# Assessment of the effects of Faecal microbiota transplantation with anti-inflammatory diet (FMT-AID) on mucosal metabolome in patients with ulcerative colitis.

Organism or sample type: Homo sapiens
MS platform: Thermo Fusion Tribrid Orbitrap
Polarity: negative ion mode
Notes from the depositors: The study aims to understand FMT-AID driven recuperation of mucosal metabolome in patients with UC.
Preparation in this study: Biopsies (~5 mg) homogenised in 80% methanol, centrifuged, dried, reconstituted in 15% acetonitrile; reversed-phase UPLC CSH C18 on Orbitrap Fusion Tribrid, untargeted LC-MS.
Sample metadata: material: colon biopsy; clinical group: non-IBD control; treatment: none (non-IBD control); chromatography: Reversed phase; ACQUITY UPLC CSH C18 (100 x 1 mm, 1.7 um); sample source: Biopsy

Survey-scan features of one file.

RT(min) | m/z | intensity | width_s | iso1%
12.63 | 173.8290 | 2.2e4 | 48 | -
12.63 | 271.9295 | 2.0e4 | 54 | -
12.63 | 173.8941 | 1.7e4 | 56 | -
12.63 | 440.9771 | 1.5e4 | 43 | -
12.63 | 159.8962 | 1.4e4 | 33 | -
12.66 | 203.8862 | 1.4e5 | 63 | -
12.66 | 226.9961 | 2.8e4 | 59 | -
12.66 | 316.5319 | 1.3e4 | 40 | -
12.66 | 123.8777 | 1.3e4 | 50 | -
12.69 | 92.9279 | 1.0e5 | 80 | -
12.69 | 177.9568 | 9.1e4 | 68 | -
12.69 | 222.9472 | 1.7e4 | 68 | -
12.71 | 193.8573 | 1.1e5 | 63 | -
12.71 | 223.8395 | 4.3e4 | 75 | -
12.71 | 135.0297 | 3.4e4 | 87 | -
12.71 | 195.8544 | 3.2e4 | 78 | -
12.71 | 167.9280 | 2.2e4 | 68 | -
12.71 | 209.9226 | 1.4e4 | 50 | -
12.74 | 191.8603 | 1.0e5 | 70 | -
12.74 | 547.9579 | 1.4e4 | 17 | -
12.77 | 213.9150 | 6.4e4 | 65 | -
12.77 | 143.9350 | 1.7e4 | 21 | -
12.77 | 222.8421 | 1.5e4 | 69 | -
12.80 | 211.9179 | 2.2e5 | 66 | -
12.80 | 116.9302 | 4.3e4 | 14 | -
12.80 | 338.8745 | 1.8e4 | 55 | -
12.80 | 281.8545 | 1.5e4 | 88 | -
12.83 | 181.8388 | 2.4e4 | 55 | -
12.83 | 651.0983 | 1.4e4 | 54 | -
12.92 | 221.8425 | 2.7e5 | 76 | -
12.92 | 462.0674 | 2.8e4 | 80 | -
12.94 | 628.0710 | 4.6e4 | 71 | -
12.94 | 124.8911 | 3.8e4 | 62 | -
12.94 | 206.8401 | 2.5e4 | 57 | -
12.94 | 268.8480 | 1.4e4 | 69 | -
12.94 | 241.7933 | 1.4e4 | 36 | -
12.97 | 179.8417 | 7.9e4 | 57 | -
12.97 | 94.9249 | 6.6e4 | 78 | -
12.97 | 325.5373 | 4.5e4 | 64 | -
12.97 | 116.9301 | 3.5e4 | 21 | -
